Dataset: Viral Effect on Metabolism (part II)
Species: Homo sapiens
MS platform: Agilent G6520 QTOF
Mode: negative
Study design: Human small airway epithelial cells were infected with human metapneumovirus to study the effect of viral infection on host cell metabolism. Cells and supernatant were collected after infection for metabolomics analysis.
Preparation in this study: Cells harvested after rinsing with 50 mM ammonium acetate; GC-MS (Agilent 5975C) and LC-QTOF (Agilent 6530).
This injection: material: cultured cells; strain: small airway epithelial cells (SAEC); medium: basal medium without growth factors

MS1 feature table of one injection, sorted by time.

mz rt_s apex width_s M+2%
427.020 640 1.2e3 10 -
716.401 640 1.2e3 13 -
205.058 640 1.2e3 5 -
722.923 640 1.1e3 19 -
590.253 641 2.4e3 41 -
448.045 641 1.7e3 33 -
633.298 641 1.6e3 32 -
538.043 641 1.3e3 21 -
660.947 642 2.4e3 17 -
263.011 642 2.3e3 82 -
633.303 642 1.6e3 12 -
253.075 642 1.3e3 17 -
129.089 642 1.3e3 41 -
407.019 642 1.2e3 21 -
646.351 642 1.2e3 21 -
569.006 642 1.2e3 5 -
616.958 642 1.2e3 16 -
407.277 642 1.2e3 12 -
421.007 643 1.8e3 28 -
526.969 643 1.4e3 24 -
178.057 643 1.3e3 51 -
676.926 643 1.1e3 21 -
616.951 643 1.1e3 13 -
280.102 643 1.0e3 24 -
345.010 644 3.5e3 63 -
682.930 644 2.1e3 17 -
130.043 644 1.4e3 16 -
528.960 644 1.3e3 26 -
448.050 644 1.2e3 7 -
530.962 644 1.0e3 29 -
416.271 644 1.0e3 12 -
410.987 645 3.0e3 35 -
289.073 645 2.6e3 93 -
190.009 645 2.4e3 22 -
544.970 645 1.0e3 14 -
269.246 645 1.0e3 20 -
563.316 646 1.5e3 12 -
143.021 646 1.3e3 57 -
368.903 646 1.2e3 6 -
983.998 646 1.1e3 72 -
568.962 646 1.0e3 11 -
434.946 647 2.5e3 32 -
99.006 647 2.5e3 78 -
339.040 647 1.4e3 71 -
474.944 647 1.3e3 6 -
467.912 647 1.1e3 16 -
594.957 647 1.0e3 12 -
492.986 647 1.0e3 30 -
232.021 648 2.8e3 26 -
195.085 648 2.3e3 74 -
387.025 648 1.8e3 63 -
401.936 648 1.4e3 18 -
326.908 648 1.2e3 40 -
462.994 648 1.1e3 4 -
192.068 648 1.1e3 23 -
367.116 648 1.1e3 13 -
516.949 648 1.0e3 16 -
361.946 649 2.2e3 18 -
230.986 649 2.1e3 54 -
450.976 649 1.5e3 23 -
580.347 649 1.5e3 26 -
218.986 649 1.4e3 48 -
211.061 649 1.1e3 21 -
295.973 650 2.0e3 17 -
382.986 650 1.3e3 24 -
304.932 650 1.2e3 30 -
592.936 650 1.1e3 9 -
506.830 651 3.2e3 29 -
368.975 651 3.2e3 51 -
376.906 651 2.5e3 33 -
434.854 651 1.7e3 25 -
262.946 651 1.5e3 9 -
253.018 651 1.2e3 10 -
474.948 651 1.2e3 6 -
354.857 651 1.1e3 27 -
540.816 651 1.1e3 23 -
371.075 651 1.0e3 51 -
392.935 652 2.2e3 32 -
456.834 652 2.1e3 25 -
222.930 652 2.0e3 53 -
286.900 652 1.5e3 6 -
253.216 652 1.1e3 94 -
450.830 652 1.1e3 48 -
307.113 652 1.0e3 15 -
430.975 653 1.2e3 42 -
280.979 654 2.8e3 98 -
246.898 654 2.3e3 40 -
258.985 654 2.0e3 64 -
392.862 654 1.6e3 29 -
562.798 654 1.5e3 22 -
199.170 654 1.5e3 117 -
563.324 654 1.4e3 17 -
394.972 654 1.1e3 21 -
440.860 655 3.6e3 25 -
612.794 655 3.0e3 22 -
255.026 655 2.1e3 55 -
98.952 655 2.0e3 87 -
824.725 655 1.7e3 22 -
301.053 656 1.4e3 6 -
444.973 656 1.2e3 65 -
416.841 657 2.6e3 32 -
416.889 657 1.6e3 7 -
127.001 657 1.2e3 86 -
328.895 657 1.1e3 42 -
277.020 657 1.1e3 13 -
522.809 657 1.1e3 44 -
470.259 657 1.0e3 18 -
360.992 658 1.4e3 41 -
628.771 658 1.2e3 26 -
180.952 659 1.9e3 146 -
546.823 659 1.5e3 28 -
297.041 659 1.1e3 29 -
156.955 660 3.4e3 58 -
350.868 660 2.6e3 68 -
352.861 660 2.3e3 47 -
242.948 660 1.9e3 47 -
134.973 661 2.0e3 66 -
277.014 661 1.4e3 13 -
269.041 662 1.5e3 12 -
480.969 662 1.2e3 61 -
249.032 663 2.3e3 9 -
261.064 663 1.5e3 22 -
156.987 663 1.4e3 7 -
339.034 663 1.2e3 8 -
544.976 663 1.1e3 17 -
405.177 663 1.0e3 13 -
162.961 664 1.8e3 33 -
608.945 665 1.4e3 19 -
211.064 665 1.4e3 10 -
439.026 665 1.4e3 6 -
165.013 665 1.1e3 6 -
663.364 665 1.1e3 19 -
459.143 665 1.1e3 13 -
475.300 665 1.0e3 14 -
353.180 666 1.4e3 14 -
415.065 666 1.4e3 24 -
414.990 666 1.0e3 28 -
568.954 667 2.4e3 20 -
205.055 667 1.9e3 25 -
349.093 667 1.7e3 19 -
273.043 667 1.7e3 20 -
345.076 667 1.5e3 14 -
307.025 667 1.3e3 12 -
136.936 667 1.3e3 44 -
276.942 667 1.1e3 31 -
325.025 667 1.0e3 10 -
186.094 667 1.0e3 6 -
285.047 668 3.1e3 72 -
203.056 668 2.8e3 52 -
269.039 668 1.7e3 13 -
177.987 668 1.3e3 22 -
309.102 669 2.6e3 21 -
163.049 669 1.9e3 17 -
358.168 669 1.3e3 11 -
525.110 669 1.0e3 14 -
263.068 670 3.6e3 27 -
333.065 670 3.1e3 22 -
502.983 670 2.6e3 19 -
373.055 670 2.1e3 28 -
487.283 670 1.4e3 21 -
439.031 670 1.4e3 14 -
192.032 670 1.2e3 5 -
419.152 670 1.2e3 13 -
309.026 670 1.2e3 17 -
518.958 670 1.0e3 22 -
448.261 670 1.0e3 32 -
245.044 670 1.0e3 27 -
249.080 671 1.8e3 10 -
380.983 671 1.3e3 22 -
229.082 671 1.1e3 5 -
461.289 672 1.4e3 24 -
217.083 672 1.3e3 11 -
609.351 672 1.0e3 43 -
228.104 673 1.7e3 52 -
334.131 673 1.2e3 12 -
211.067 673 1.1e3 10 -
230.988 674 1.9e3 18 -
432.264 674 1.0e3 30 -
330.980 675 1.8e3 139 -
329.059 675 1.1e3 19 -
130.993 676 2.1e3 157 -
220.065 676 1.2e3 29 -
412.994 676 1.2e3 35 -
146.046 677 3.2e3 31 -
192.067 677 1.4e3 34 -
414.251 677 1.3e3 38 -
276.942 677 1.3e3 43 -
275.219 677 1.1e3 37 -
176.929 677 1.0e3 63 -
410.988 678 1.9e3 30 -
365.040 678 1.9e3 10 -
286.101 678 1.1e3 73 -
326.904 678 1.0e3 31 -
325.022 679 1.2e3 19 -
472.251 679 1.0e3 27 -
605.993 679 1.0e3 27 -
217.088 680 1.2e3 18 -
476.183 681 1.2e3 8 -
305.029 682 2.6e3 38 -
354.857 682 1.2e3 13 -
